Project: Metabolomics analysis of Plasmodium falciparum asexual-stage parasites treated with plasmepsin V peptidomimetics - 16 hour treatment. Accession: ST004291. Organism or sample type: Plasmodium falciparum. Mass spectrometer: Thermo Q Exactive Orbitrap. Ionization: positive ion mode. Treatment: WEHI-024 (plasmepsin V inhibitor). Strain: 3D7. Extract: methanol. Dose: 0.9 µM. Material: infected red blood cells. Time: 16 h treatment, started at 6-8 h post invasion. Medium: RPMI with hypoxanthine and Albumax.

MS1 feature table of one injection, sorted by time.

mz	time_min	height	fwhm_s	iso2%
665.819	0.76	4.0e4	10	-
163.133	0.78	3.1e4	17	-
854.290	0.80	3.6e4	3	-
497.307	0.80	3.4e4	20	-
1000.274	0.81	3.1e4	12	-
393.311	0.83	4.2e4	17	-
539.847	0.83	4.1e4	14	-
790.317	0.85	4.6e4	8	-
549.867	0.85	3.8e4	8	-
302.565	0.85	3.4e4	5	-
304.248	0.86	3.2e4	7	-
475.872	0.88	4.5e4	12	-
148.039	0.88	3.4e4	5	-
1060.083	0.88	3.2e4	6	-
486.835	0.89	8.7e4	67	-
398.884	0.89	4.2e4	10	-
581.837	0.89	4.1e4	15	-
928.755	0.91	3.7e4	7	-
227.212	0.93	3.2e4	13	-
331.755	0.94	7.6e4	76	-
748.329	0.94	3.7e4	12	-
497.855	0.98	4.0e4	12	-
658.773	0.99	9.5e4	208	-
1095.744	1.01	3.1e4	26	-
453.410	1.04	4.8e4	9	-
1137.740	1.04	3.2e4	9	-
916.293	1.04	3.1e4	10	-
393.863	1.06	6.4e4	38	-
948.766	1.06	5.2e4	22	-
173.080	1.06	4.0e4	8	-
1125.746	1.06	3.4e4	6	-
251.164	1.07	7.8e4	12	-
495.882	1.07	5.7e4	8	-
212.033	1.07	3.7e4	12	-
340.718	1.07	3.5e4	14	-
340.314	1.11	3.6e4	11	-
128.943	1.11	3.6e4	18	-
874.302	1.11	3.6e4	7	-
317.172	1.11	3.4e4	18	-
885.794	1.12	5.7e4	19	-
227.152	1.12	4.7e4	28	-
568.872	1.12	3.2e4	3	-
675.338	1.14	4.2e4	6	-
517.865	1.14	3.9e4	14	-
193.143	1.14	3.5e4	22	-
340.338	1.15	4.8e4	9	-
790.319	1.15	3.9e4	37	-
340.203	1.15	3.6e4	33	-
453.237	1.15	3.4e4	10	-
257.150	1.17	3.6e4	12	-
927.781	1.19	3.9e4	8	-
227.199	1.20	4.3e4	22	-
844.773	1.20	3.6e4	11	-
728.322	1.20	3.2e4	7	-
1032.748	1.22	6.4e4	16	-
748.328	1.22	4.9e4	4	-
864.783	1.23	5.8e4	15	-
128.943	1.23	3.3e4	15	-
980.266	1.23	3.2e4	11	-
1001.744	1.25	3.2e4	8	-
833.785	1.28	3.4e4	20	-
696.817	1.30	5.0e4	19	-
1083.754	1.30	4.6e4	25	-
675.338	1.30	3.9e4	11	-
633.849	1.32	4.2e4	7	-
1167.736	1.32	3.6e4	6	-
698.796	1.33	4.6e4	12	-
506.873	1.35	7.0e4	10	-
466.844	1.35	5.3e4	21	-
707.810	1.35	4.0e4	21	-
759.820	1.35	3.3e4	12	-
791.792	1.35	3.3e4	15	-
706.339	1.36	4.2e4	7	-
227.138	1.36	3.4e4	7	-
969.274	1.38	3.9e4	33	-
700.624	1.38	3.4e4	5	-
227.212	1.40	3.6e4	7	-
340.178	1.40	3.4e4	8	-
329.005	1.41	5.4e4	16	-
592.832	1.41	5.4e4	36	-
1116.732	1.41	4.8e4	40	-
1095.247	1.41	3.5e4	10	-
343.305	1.46	7.0e4	27	-
413.287	1.46	5.8e4	6	-
352.753	1.46	4.8e4	12	-
815.695	1.46	3.6e4	10	-
165.113	1.46	3.2e4	9	-
362.742	1.48	5.7e4	22	-
844.772	1.48	3.7e4	14	-
1083.754	1.51	6.2e4	35	-
1147.729	1.51	4.6e4	32	-
748.328	1.51	4.4e4	9	-
1179.728	1.51	3.9e4	14	-
636.792	1.53	5.4e4	31	-
832.311	1.53	3.7e4	11	-
151.032	1.54	5.0e4	17	-
1096.721	1.56	3.2e4	6	-
664.347	1.57	3.6e4	35	-
720.774	1.59	3.5e4	12	-
1137.738	1.59	3.3e4	7	-
